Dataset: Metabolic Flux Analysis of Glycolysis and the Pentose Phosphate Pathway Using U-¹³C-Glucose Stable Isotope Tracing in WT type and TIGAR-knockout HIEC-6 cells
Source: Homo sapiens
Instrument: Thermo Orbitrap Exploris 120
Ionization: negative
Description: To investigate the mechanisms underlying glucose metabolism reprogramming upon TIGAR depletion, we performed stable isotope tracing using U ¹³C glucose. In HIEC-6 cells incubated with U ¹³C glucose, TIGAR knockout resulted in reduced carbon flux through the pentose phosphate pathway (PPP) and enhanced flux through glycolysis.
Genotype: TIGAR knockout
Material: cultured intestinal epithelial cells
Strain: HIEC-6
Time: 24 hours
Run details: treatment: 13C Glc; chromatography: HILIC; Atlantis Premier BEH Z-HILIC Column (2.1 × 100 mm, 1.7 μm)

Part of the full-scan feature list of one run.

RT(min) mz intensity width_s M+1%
5.57 641.1011 3.6e5 2 37
5.57 306.5469 2.8e5 2 -
5.57 305.5436 2.7e5 2 29
5.57 316.7790 2.6e5 2 -
5.57 100.9336 2.2e5 3 -
5.57 662.9921 2.2e5 2 37
5.57 235.9789 2.1e5 21 -
5.57 669.0125 2.0e5 2 -
5.57 179.8921 2.1e6 1 -
5.57 193.9033 1.6e6 2 -
5.57 214.8593 1.5e6 3 -
5.57 78.9590 1.3e6 2 -
5.57 269.9316 1.1e6 2 -
5.57 172.0008 9.8e5 2 -
5.57 191.9838 7.5e5 4 -
5.57 197.8950 7.1e5 2 11
5.57 222.9016 6.1e5 2 -
5.57 364.9677 5.9e5 2 10
5.57 197.9027 5.4e5 2 -
5.57 345.0088 5.0e5 2 -
5.57 714.0261 5.0e5 1 31
5.57 705.9997 4.8e5 1 32
5.57 268.9160 4.4e5 2 -
5.57 253.9155 4.3e5 2 -
5.57 270.9227 4.3e5 2 -
5.57 235.9049 4.2e5 2 -
5.57 181.9001 3.9e5 2 -
5.57 712.0192 3.7e5 1 52
5.57 639.0930 3.2e5 2 43
5.57 159.9392 3.1e5 4 -
5.57 164.9049 3.1e5 1 -
5.57 719.0431 3.0e5 1 -
5.57 194.9005 2.9e5 2 -
5.57 610.0874 2.5e5 2 -
5.57 302.5336 2.1e5 2 -
5.57 289.9367 2.1e5 2 -
5.58 349.9033 1.7e6 2 19
5.58 135.8948 7.2e5 3 -
5.58 201.0710 5.4e5 3 18
5.58 633.0729 3.5e5 2 -
5.58 265.0426 3.3e5 2 -
5.58 200.9497 2.2e5 2 -
5.58 101.0244 2.2e5 3 -
5.58 671.0185 2.1e5 2 44
5.58 199.8510 6.8e5 1 -
5.58 137.8919 2.1e5 17 -
5.59 99.9257 3.7e5 2 -
5.59 136.8917 1.9e6 2 -
5.59 176.8953 9.2e5 2 -
5.61 117.9287 1.4e6 3 -
5.61 176.8953 8.8e5 2 -
5.61 99.9257 3.5e5 4 -
5.61 177.9031 3.3e5 5 -
5.62 118.9183 1.3e6 1 -
5.62 82.9541 4.4e5 1 -
5.63 141.0169 1.9e6 5 -
5.63 136.8917 1.5e6 3 -
5.63 191.9839 7.2e5 4 -
5.64 218.9583 2.7e5 18 -
5.64 211.9292 2.7e5 4 -
5.64 192.9114 1.1e6 3 -
5.64 176.8953 9.0e5 2 -
5.64 118.9269 3.8e5 1 -
5.65 78.9590 3.5e5 1 -
5.65 147.0299 2.3e5 2 -
5.65 236.9713 1.5e6 19 -
5.65 117.9287 1.4e6 2 -
5.65 114.9341 6.8e5 5 -
5.65 370.9227 2.1e5 5 -
5.66 273.8831 4.2e5 5 -
5.66 214.8594 1.4e6 1 -
5.66 218.8519 7.0e5 1 -
5.66 199.8510 6.5e5 1 -
5.66 118.9270 3.4e5 1 -
5.66 180.8421 2.1e5 7 -
5.67 333.0593 2.0e6 1 10
5.67 336.0694 1.4e6 2 9
5.67 274.8723 1.2e6 1 -
5.67 271.9262 9.2e5 1 -
5.67 276.8205 3.4e5 1 -
5.67 213.9083 8.1e5 19 -
5.67 469.7998 7.5e5 8 -
5.67 567.7768 6.9e5 1 -
5.67 589.7587 3.1e5 9 -
5.67 601.7145 2.2e5 7 -
5.67 470.7973 2.1e5 8 -
5.68 201.0709 7.4e5 1 -
5.68 202.9690 4.6e5 3 -
5.68 196.9032 3.9e5 13 -
5.68 602.7122 2.3e5 7 -
5.68 98.9738 1.2e6 1 -
5.68 212.9105 3.9e5 2 -
5.68 608.8358 2.4e5 3 -
5.68 446.8200 1.7e6 6 -
5.68 349.8409 1.6e6 6 -
5.68 348.8431 1.2e6 6 -
5.68 196.9008 1.2e6 8 -
5.68 180.8827 7.5e5 7 -
5.68 448.8154 7.1e5 6 -
5.68 331.8305 4.6e5 4 -
